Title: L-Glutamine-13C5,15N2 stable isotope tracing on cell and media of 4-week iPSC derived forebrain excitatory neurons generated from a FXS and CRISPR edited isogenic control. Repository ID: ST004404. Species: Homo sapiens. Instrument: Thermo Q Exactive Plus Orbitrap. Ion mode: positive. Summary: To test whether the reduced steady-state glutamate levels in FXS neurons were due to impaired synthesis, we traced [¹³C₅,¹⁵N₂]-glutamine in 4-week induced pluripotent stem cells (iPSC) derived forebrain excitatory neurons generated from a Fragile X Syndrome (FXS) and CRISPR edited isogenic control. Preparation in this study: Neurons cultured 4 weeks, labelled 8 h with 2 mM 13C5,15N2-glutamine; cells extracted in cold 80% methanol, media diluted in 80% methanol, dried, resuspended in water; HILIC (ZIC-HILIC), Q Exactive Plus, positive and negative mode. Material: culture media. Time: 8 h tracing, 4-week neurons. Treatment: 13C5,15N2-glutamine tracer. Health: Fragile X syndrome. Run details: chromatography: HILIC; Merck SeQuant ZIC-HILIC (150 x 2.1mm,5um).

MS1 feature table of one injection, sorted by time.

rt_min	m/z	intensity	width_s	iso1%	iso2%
8.59	399.129	7.3e5	13	-	-
8.59	104.062	5.3e5	20	-	-
8.59	449.088	2.2e5	31	-	-
8.59	74.098	1.6e5	20	-	-
8.61	88.040	9.0e5	20	-	-
8.61	166.026	9.0e5	21	-	-
8.61	198.053	5.4e5	20	-	-
8.61	405.095	3.0e5	17	-	-
8.64	381.103	7.6e5	20	-	-
8.64	140.011	6.9e5	28	-	-
8.64	378.124	5.4e5	10	31	-
8.64	582.211	5.0e5	14	28	-
8.64	88.022	3.4e5	20	-	-
8.64	480.654	2.1e5	8	-	-
8.64	286.591	2.1e5	14	-	-
8.64	80.973	1.9e5	14	-	-
8.64	91.784	1.9e5	17	-	-
8.64	97.042	1.7e5	11	-	-
8.66	183.994	8.7e5	16	-	-
8.66	572.187	3.9e5	13	-	-
8.66	138.058	3.6e5	11	-	-
8.66	105.045	1.6e5	43	-	-
8.68	184.046	9.0e5	10	-	-
8.68	135.042	3.8e5	21	-	-
8.68	91.030	1.7e5	60	-	-
8.71	184.094	7.5e5	10	-	-
8.71	184.103	5.3e5	10	-	-
8.71	176.103	2.7e5	10	-	-
8.71	159.077	2.7e5	18	-	-
8.73	135.048	2.9e5	20	-	-
8.73	112.112	1.5e5	27	-	-
8.76	88.113	3.5e5	29	-	-
8.76	98.060	3.1e5	33	-	-
8.76	136.052	2.9e5	13	-	-
8.76	137.082	1.2e5	27	-	-
8.78	378.069	4.9e5	13	-	-
8.78	395.109	3.9e5	23	-	-
8.78	340.028	1.4e5	23	-	-
8.78	183.995	1.1e5	16	-	-
8.78	85.042	8.8e4	7	-	-
8.80	83.061	8.6e5	6	-	-
8.80	548.172	2.4e5	11	-	-
8.80	250.093	2.4e5	28	-	-
8.80	166.065	1.6e5	30	-	-
8.80	396.164	1.5e5	13	-	-
8.80	198.124	1.1e5	27	-	-
8.80	105.074	9.0e4	29	-	-
8.80	153.084	7.9e4	13	-	-
8.83	336.140	2.2e5	14	-	-
8.83	358.122	1.6e5	11	-	-
8.83	124.041	1.0e5	10	-	-
8.83	439.073	9.2e4	11	-	-
8.83	153.066	7.8e4	48	-	-
8.83	157.170	6.7e4	13	-	-
8.83	168.069	6.6e4	26	-	-
8.85	365.105	7.6e5	16	-	-
8.85	173.021	3.5e5	10	-	-
8.85	153.139	2.3e5	13	-	-
8.85	360.150	2.3e5	11	-	-
8.85	148.074	1.5e5	37	-	-
8.85	394.150	1.1e5	19	-	-
8.85	330.073	1.0e5	19	-	-
8.85	257.153	8.9e4	23	-	-
8.85	315.143	7.6e4	13	-	-
8.87	73.077	2.1e5	37	-	-
8.87	111.075	1.7e5	29	-	-
8.87	250.051	1.4e5	20	-	-
8.87	216.985	1.1e5	7	-	-
8.87	173.129	1.1e5	29	-	-
8.87	123.067	1.0e5	37	-	-
8.87	145.063	8.3e4	30	-	-
8.87	101.060	7.6e4	23	-	-
8.87	102.067	7.0e4	59	-	-
8.87	198.128	6.5e4	69	-	-
8.87	156.991	5.8e4	25	-	-
8.87	137.107	5.0e4	14	-	-
8.90	417.091	2.3e5	19	-	-
8.90	500.246	1.9e5	14	-	-
8.90	125.038	1.7e5	67	-	-
8.90	97.992	1.4e5	27	-	-
8.90	139.052	1.2e5	10	-	-
8.90	511.097	9.3e4	7	-	-
8.90	244.098	8.5e4	23	-	-
8.90	271.104	8.5e4	14	-	-
8.90	154.091	4.7e4	10	-	-
8.92	428.037	8.6e5	16	10	-
8.92	450.019	1.0e5	14	-	-
8.92	366.109	9.0e4	9	-	-
8.92	150.092	5.2e4	11	-	-
8.95	87.092	7.6e5	65	-	-
8.95	381.079	8.9e4	14	-	-
8.95	450.158	8.8e4	13	-	-
8.95	120.056	6.1e4	56	-	-
8.95	175.098	5.8e4	23	-	-
8.97	290.020	2.5e5	13	-	-
8.97	237.996	2.0e5	13	-	-
8.97	250.627	1.5e5	17	-	-
8.97	428.177	1.4e5	13	-	-
8.97	151.086	1.0e5	16	-	-
8.97	167.093	8.0e4	40	-	-
8.97	249.999	8.0e4	12	-	-
8.97	103.087	7.3e4	23	-	-
8.97	431.073	6.4e4	6	-	-
8.99	234.025	5.3e5	16	-	-
8.99	216.014	5.0e5	14	-	-
8.99	98.072	4.0e5	57	-	-
8.99	423.079	3.1e5	10	-	-
8.99	139.052	2.2e5	7	-	-
8.99	445.061	1.7e5	10	-	-
8.99	136.048	1.4e5	14	-	-
8.99	101.108	1.2e5	27	-	-
8.99	149.082	1.0e5	29	-	-
8.99	343.164	9.4e4	14	-	-
8.99	195.017	8.5e4	12	-	-
8.99	422.035	8.0e4	12	-	-
8.99	134.071	7.2e4	32	-	-
8.99	164.082	7.2e4	32	-	-
8.99	215.158	6.2e4	9	-	-
8.99	191.180	5.5e4	62	-	-
8.99	107.079	4.6e4	19	-	-
8.99	398.233	4.5e4	12	-	-
9.02	227.223	5.0e5	22	15	-
9.02	205.084	3.7e5	19	12	-
9.02	609.086	3.7e5	19	55	24
9.02	204.087	3.2e5	19	-	-
9.02	112.051	2.8e5	34	-	-
9.02	608.089	2.0e5	19	-	-
9.02	187.073	1.8e5	17	-	-
9.02	631.069	1.1e5	17	-	-
9.02	213.040	1.0e5	16	-	-
9.02	405.010	8.9e4	16	-	-
9.02	228.196	8.5e4	188	-	-
9.02	353.185	6.5e4	13	-	-
9.02	630.070	6.1e4	12	-	-
9.02	113.048	5.8e4	9	-	-
9.02	133.097	5.7e4	20	-	-
9.02	82.014	5.3e4	13	-	-
9.02	168.102	5.3e4	50	-	-
9.02	170.081	5.2e4	13	-	-
9.02	377.185	5.1e4	10	-	-
9.02	383.217	5.0e4	66	-	-
9.04	211.084	7.7e5	14	-	-
9.04	245.113	1.8e5	17	-	-
9.04	172.072	1.7e5	17	-	-
9.04	375.044	1.3e5	9	-	-
9.04	128.954	1.1e5	19	-	-
9.04	282.118	8.9e4	13	-	-
9.04	289.061	5.7e4	6	-	-
9.07	353.062	3.0e5	12	-	-
9.07	115.089	2.0e5	24	-	-
9.07	498.219	1.7e5	14	-	-
9.07	280.169	1.5e5	26	-	-
9.07	124.041	1.3e5	16	-	-
9.07	615.154	1.0e5	12	45	-
9.07	93.045	9.2e4	20	-	-
9.07	260.053	9.1e4	14	-	-
9.07	149.060	8.4e4	20	-	-
9.07	191.066	7.5e4	19	-	-
9.07	212.105	7.0e4	10	-	-
9.07	227.125	6.3e4	10	-	-
9.07	325.056	5.9e4	12	-	-
9.07	84.056	5.7e4	40	-	-
9.07	274.092	5.7e4	16	-	-
9.07	154.134	5.6e4	9	-	-
9.07	208.170	5.4e4	10	-	-
9.07	84.064	4.7e4	19	-	-
9.09	324.059	2.2e5	13	-	-
9.09	561.198	1.8e5	12	-	-
9.09	214.969	1.0e5	16	-	-
9.09	128.107	9.4e4	30	-	-
9.09	204.134	9.0e4	9	-	-
9.09	157.074	8.9e4	22	-	-
9.09	270.148	8.8e4	17	-	-
9.09	279.686	8.6e4	17	-	-
9.09	127.050	6.7e4	72	-	-
9.09	121.076	5.7e4	49	-	-
9.09	115.064	4.4e4	6	-	-
9.12	118.087	7.9e5	9	-	-
9.12	185.990	2.3e5	12	-	-
9.12	325.092	8.6e4	13	-	-
9.12	347.074	8.2e4	9	-	-
9.12	246.049	6.1e4	9	-	-
9.12	127.123	5.9e4	42	-	-
9.12	186.196	5.0e4	13	-	-
9.12	284.961	4.9e4	35	-	-
9.12	201.964	4.4e4	10	-	-
9.14	267.174	7.9e5	33	16	-
9.14	164.008	7.6e5	20	-	-
9.14	96.081	7.4e5	135	8	-
9.14	159.149	2.4e5	30	-	-
9.14	284.197	2.0e5	27	-	-
9.14	428.275	1.9e5	35	-	-
9.14	220.004	1.7e5	12	-	-
9.14	278.248	1.0e5	29	-	-
9.14	436.342	7.3e4	23	-	-
9.14	324.217	6.8e4	20	-	-
9.14	133.060	6.3e4	9	-	-
9.14	262.103	6.2e4	14	-	-
9.14	152.107	6.0e4	32	-	-
9.14	81.070	5.5e4	68	-	-
9.14	179.093	5.5e4	20	-	-
9.14	208.181	5.5e4	7	-	-
9.14	290.269	5.4e4	27	-	-
9.14	286.310	5.0e4	45	-	-
9.14	302.999	4.9e4	6	-	-
9.14	173.092	4.8e4	39	-	-
9.14	115.051	4.7e4	30	-	-
9.14	358.234	4.0e4	9	-	-
9.16	231.098	3.1e5	19	-	-
9.16	327.009	1.2e5	10	-	-
9.16	283.967	7.0e4	9	-	-
9.16	143.118	6.4e4	23	-	-
9.16	167.107	5.5e4	23	-	-
9.16	167.118	5.5e4	16	-	-
9.16	349.054	5.2e4	10	-	-
9.16	137.046	5.1e4	19	-	-
9.16	71.069	4.6e4	10	-	-
9.16	201.160	3.9e4	9	-	-
9.16	326.280	3.8e4	16	-	-
9.19	305.027	3.2e5	14	-	-
9.19	170.012	1.8e5	12	-	-
9.19	205.035	1.6e5	19	-	-
9.19	339.264	1.5e5	27	-	-
9.19	343.012	1.4e5	13	-	-
9.19	388.181	1.4e5	30	-	-
9.19	120.966	1.3e5	23	-	-
9.19	321.952	1.2e5	7	-	-
9.19	444.960	7.1e4	10	-	-
9.19	167.154	6.9e4	74	-	-
9.19	111.044	6.7e4	211	-	-
9.19	161.993	5.3e4	16	-	-
9.21	87.092	8.6e5	20	-	-
9.21	144.982	7.2e5	29	-	-
9.21	277.139	4.0e5	19	-	-
9.21	299.970	2.2e5	12	-	-
9.21	422.979	1.7e5	14	-	-
9.21	401.918	1.4e5	7	-	-
9.21	400.976	9.0e4	13	-	-
9.21	457.926	7.4e4	14	-	-
9.21	249.045	6.4e4	13	-	-
9.21	131.053	6.2e4	27	-	-
9.21	318.130	6.0e4	30	-	-
9.21	446.046	5.9e4	10	-	-
9.21	146.118	4.6e4	10	-	-
9.21	178.086	4.1e4	23	-	-
9.24	100.113	9.3e5	20	-	-
9.24	83.061	7.9e5	49	-	-
9.24	215.114	7.8e4	13	-	-
9.24	186.124	5.7e4	68	-	-
9.24	133.076	5.4e4	45	-	-
9.24	200.237	4.5e4	16	-	-
9.24	211.108	3.4e4	13	-	-
9.26	424.064	1.5e5	13	-	-
9.26	314.105	8.3e4	59	-	-
9.26	475.120	8.2e4	12	-	-
9.26	483.183	7.1e4	19	-	-
9.26	453.343	6.7e4	66	-	-
9.26	153.084	6.4e4	19	-	-
9.26	254.175	3.8e4	19	-	-
9.28	144.982	8.0e5	9	-	-
9.28	293.098	1.0e5	48	-	-
9.28	192.033	9.6e4	33	-	-
9.28	306.143	9.1e4	16	-	-
9.28	472.116	7.5e4	12	-	-
9.28	567.969	6.6e4	10	-	-
9.28	466.021	6.2e4	9	-	-
9.28	197.129	5.6e4	43	-	-
9.28	209.190	5.1e4	22	-	-
9.31	469.106	7.9e5	13	25	7
9.31	474.123	1.3e5	14	-	-
9.31	545.987	1.1e5	13	-	-
9.31	524.927	9.6e4	13	-	-
9.31	112.040	5.7e4	33	-	-
9.31	188.092	4.8e4	26	-	-
9.31	135.117	3.9e4	16	-	-
9.33	502.945	3.1e5	10	-	-
9.33	379.936	2.9e5	16	-	-
9.33	128.144	5.0e4	39	-	-
9.33	244.033	4.9e4	27	-	-
9.33	164.128	4.3e4	12	-	-
9.33	194.154	4.1e4	16	-	-
9.33	402.056	3.6e4	13	-	-
9.36	74.061	9.7e5	27	-	-
9.36	459.903	5.8e5	13	10	-
9.36	519.870	9.6e4	12	-	-
9.36	137.107	5.8e4	24	-	-
9.36	365.207	4.7e4	20	-	-
9.36	297.242	3.8e4	20	-	-
9.38	203.007	3.3e5	84	-	-
9.38	481.885	1.7e5	20	-	-
9.38	599.836	5.7e4	13	-	-
9.38	316.961	5.7e4	17	-	-
9.40	146.980	4.0e5	75	-	-
9.40	140.011	2.6e5	19	-	-
9.40	357.934	1.6e5	36	-	-
9.40	268.103	1.4e5	26	-	-
9.40	300.984	1.3e5	24	-	-
9.40	168.066	8.8e4	101	-	-
9.40	196.961	7.9e4	14	-	-
9.40	329.661	7.9e4	13	-	-
9.40	556.793	5.4e4	13	-	-
9.40	215.158	4.6e4	36	-	-
9.40	195.113	4.5e4	10	-	-
9.40	132.056	4.4e4	22	-	-
9.40	353.921	4.2e4	9	-	-
9.43	416.860	8.7e5	19	7	-
9.43	98.985	3.9e5	16	-	-
9.43	263.124	1.3e5	13	-	-
9.43	288.084	1.2e5	13	-	-
9.43	309.087	1.1e5	46	-	-
9.43	155.010	1.1e5	19	-	-
9.43	182.081	6.4e4	59	-	-
9.43	248.088	6.1e4	14	-	-
9.43	439.903	6.0e4	20	-	-
9.43	205.004	5.7e4	29	-	-
9.43	75.094	5.4e4	36	-	-
9.43	149.064	5.1e4	13	-	-
9.43	208.170	4.7e4	33	-	-
9.43	142.050	4.7e4	17	-	-
9.43	395.877	4.4e4	7	-	-
9.43	134.045	4.2e4	17	-	-
9.45	336.894	4.8e5	22	-	-
9.45	110.060	3.1e5	40	-	-
9.45	335.074	2.9e5	16	11	-
9.45	243.026	1.6e5	32	-	-
9.45	433.887	1.3e5	17	-	-
9.45	476.827	7.4e4	22	-	-
9.45	145.050	5.6e4	16	-	-
9.45	159.100	5.0e4	16	-	-
9.45	275.935	4.6e4	10	-	-
9.45	166.123	3.9e4	9	-	-
9.48	283.019	1.0e5	19	-	-
9.48	338.076	8.8e4	23	-	-
9.48	304.079	5.9e4	13	-	-
9.48	290.146	5.3e4	11	-	-
9.48	239.128	4.8e4	23	-	-
9.48	654.770	4.6e4	16	-	-
9.50	144.982	8.6e5	23	-	-
9.50	276.155	3.9e5	16	-	-
9.50	522.203	2.0e5	32	21	-
9.50	256.928	7.2e4	29	-	-
9.50	225.070	4.5e4	7	-	-
9.50	168.113	3.7e4	7	-	-
9.52	438.842	4.0e5	22	-	-
9.52	209.059	1.7e5	19	-	-
9.52	461.919	1.4e5	22	-	-
9.52	109.029	7.3e4	14	-	-
9.52	88.096	6.1e4	13	-	-
9.52	578.775	5.7e4	17	-	-
9.55	396.861	9.9e4	22	-	-
9.55	373.911	6.1e4	26	-	-
9.55	498.809	5.9e4	19	-	-
9.55	201.160	5.2e4	24	-	-
9.55	118.061	4.5e4	7	-	-
9.55	348.070	3.8e4	16	-	-
9.57	100.113	9.3e5	16	-	-
9.57	223.075	8.5e5	14	8	-
9.57	184.181	3.4e5	318	-	-
9.57	172.144	3.1e5	17	-	-
9.57	131.082	2.7e5	16	-	-
9.57	430.862	8.6e4	9	-	-
9.57	79.042	8.3e4	234	-	-
9.57	325.113	7.5e4	27	-	-
9.57	72.083	3.4e4	14	-	-
9.60	319.072	4.5e5	14	-	-
9.60	104.103	3.9e5	9	-	-
9.60	104.096	1.1e5	13	-	-
9.60	460.824	9.5e4	17	-	-
9.60	104.117	7.3e4	12	-	-
9.60	527.158	6.3e4	32	-	-
9.60	400.244	6.1e4	69	-	-
9.60	126.128	6.1e4	217	-	-
9.60	436.866	4.9e4	13	-	-
9.60	418.842	4.8e4	16	-	-
9.60	320.021	4.7e4	9	-	-
9.60	174.113	4.6e4	17	-	-
9.62	389.132	1.8e5	16	-	-
9.62	414.884	1.7e5	32	-	-
9.62	448.065	9.2e4	13	-	-
9.62	243.074	7.5e4	20	-	-
9.62	280.162	5.9e4	23	-	-
9.62	240.143	5.1e4	27	-	-
9.62	173.165	4.8e4	13	-	-
9.62	429.279	4.4e4	17	-	-
9.64	447.068	2.7e5	14	-	-
9.64	212.087	6.6e4	27	-	-
9.64	155.107	5.8e4	56	-	-
9.64	184.133	5.6e4	37	-	-
9.64	186.113	5.1e4	29	-	-
9.64	170.081	4.8e4	13	-	-
9.64	135.092	4.7e4	23	-	-
9.64	173.129	4.5e4	19	-	-
9.67	105.104	2.5e5	16	-	-
9.67	324.059	1.7e5	16	-	-
9.67	461.188	1.4e5	22	-	-
9.67	358.876	1.2e5	29	-	-
9.67	336.105	7.3e4	9	-	-
9.67	94.046	7.2e4	45	-	-
9.67	172.112	5.9e4	29	-	-
9.67	262.140	5.7e4	14	-	-
